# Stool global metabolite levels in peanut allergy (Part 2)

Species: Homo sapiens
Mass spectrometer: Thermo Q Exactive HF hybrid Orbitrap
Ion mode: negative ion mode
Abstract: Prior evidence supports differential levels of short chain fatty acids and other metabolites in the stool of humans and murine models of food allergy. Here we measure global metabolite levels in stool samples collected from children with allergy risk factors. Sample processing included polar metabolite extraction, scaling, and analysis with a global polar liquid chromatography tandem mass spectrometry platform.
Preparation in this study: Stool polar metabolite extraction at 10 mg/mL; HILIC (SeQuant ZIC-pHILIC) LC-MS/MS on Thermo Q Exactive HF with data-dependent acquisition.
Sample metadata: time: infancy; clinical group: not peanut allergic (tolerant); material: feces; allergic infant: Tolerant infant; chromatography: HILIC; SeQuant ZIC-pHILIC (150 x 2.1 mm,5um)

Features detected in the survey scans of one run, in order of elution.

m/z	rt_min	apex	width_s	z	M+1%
328.151	7.78	8.3e4	13	-	-
430.183	7.78	6.5e4	8	-	-
473.165	7.78	6.1e4	8	-	-
87.059	7.78	5.2e4	21	-	-
381.131	7.78	5.0e4	17	-	-
462.173	7.78	4.9e4	13	-	-
210.027	7.78	4.4e4	14	-	-
287.077	7.78	4.3e4	41	-	-
343.151	7.78	4.0e4	14	-	-
431.178	7.78	3.8e4	10	-	-
166.050	7.78	3.8e4	11	-	-
226.152	7.78	3.8e4	14	-	-
304.122	7.78	3.8e4	17	-	-
143.107	7.80	2.4e5	106	-	-
375.141	7.80	2.3e5	18	1	14
262.093	7.80	2.2e5	18	-	-
171.559	7.80	2.1e5	14	-	-
239.067	7.80	1.8e5	18	-	-
399.202	7.80	1.6e5	11	1	35
344.146	7.80	1.6e5	9	-	-
345.130	7.80	1.5e5	11	-	-
244.082	7.80	1.4e5	18	-	-
227.092	7.80	1.3e5	13	-	-
352.151	7.80	9.6e4	14	-	-
363.141	7.80	9.3e4	6	-	-
135.065	7.80	8.5e4	29	-	-
342.120	7.80	8.1e4	11	-	-
292.104	7.80	7.5e4	24	-	-
649.295	7.80	7.3e4	23	-	-
157.050	7.80	6.9e4	13	-	-
266.089	7.80	5.7e4	19	-	-
277.104	7.80	5.2e4	10	-	-
88.039	7.80	5.2e4	42	-	-
152.002	7.80	5.0e4	24	-	-
401.168	7.80	5.0e4	11	-	-
90.027	7.80	4.7e4	48	-	-
193.582	7.80	4.6e4	9	-	-
291.094	7.80	4.5e4	10	-	-
114.935	7.80	4.4e4	22	-	-
225.892	7.80	4.4e4	26	-	-
209.103	7.80	4.2e4	19	-	-
224.288	7.80	4.2e4	23	-	-
123.901	7.80	4.2e4	24	-	-
390.188	7.80	4.1e4	10	-	-
214.108	7.80	4.0e4	8	-	-
523.178	7.80	4.0e4	13	-	-
373.162	7.80	4.0e4	6	-	-
220.073	7.80	4.0e4	8	-	-
197.056	7.80	4.0e4	24	-	-
149.060	7.80	3.9e4	22	-	-
237.099	7.80	3.9e4	19	-	-
237.591	7.80	3.8e4	9	-	-
137.550	7.83	2.0e5	8	-	-
173.081	7.83	2.0e5	11	-	-
121.029	7.83	1.9e5	34	-	-
155.035	7.83	9.4e4	16	-	-
289.140	7.83	9.4e4	13	-	-
263.077	7.83	8.6e4	16	-	-
185.045	7.83	8.5e4	13	-	-
358.162	7.83	7.9e4	13	-	-
205.065	7.83	6.6e4	16	-	-
254.115	7.83	6.0e4	14	-	-
320.077	7.83	5.8e4	11	-	-
171.569	7.83	5.6e4	14	-	-
220.082	7.83	5.6e4	19	-	-
326.124	7.83	5.6e4	13	-	-
229.083	7.83	5.0e4	13	-	-
113.024	7.83	4.9e4	29	-	-
260.114	7.83	4.6e4	53	-	-
299.125	7.83	4.5e4	14	-	-
187.066	7.83	4.3e4	23	-	-
178.577	7.83	4.3e4	13	-	-
312.120	7.83	4.2e4	17	-	-
217.029	7.83	3.9e4	13	-	-
268.083	7.83	3.8e4	16	-	-
281.114	7.83	3.8e4	25	-	-
173.045	7.86	1.9e5	16	-	-
134.048	7.86	1.1e5	8	-	-
365.146	7.86	7.9e4	11	-	-
272.077	7.86	5.3e4	42	-	-
87.030	7.86	4.8e4	30	-	-
114.936	7.86	4.1e4	23	-	-
416.167	7.86	4.1e4	9	-	-
190.024	7.86	4.0e4	6	-	-
95.060	7.88	2.4e5	10	-	-
215.056	7.88	1.9e5	11	-	-
230.067	7.88	1.4e5	10	-	-
161.033	7.88	1.3e5	8	-	-
265.094	7.88	1.3e5	11	-	-
230.114	7.88	1.2e5	18	-	-
617.304	7.88	1.0e5	16	1	32
103.039	7.88	1.0e5	13	-	-
147.066	7.88	9.0e4	11	-	-
443.214	7.88	9.0e4	14	1	33
338.091	7.88	7.4e4	13	-	-
177.076	7.88	6.9e4	8	-	-
121.040	7.88	6.5e4	11	-	-
135.031	7.88	6.2e4	18	-	-
128.060	7.88	6.1e4	11	-	-
101.023	7.88	6.0e4	21	-	-
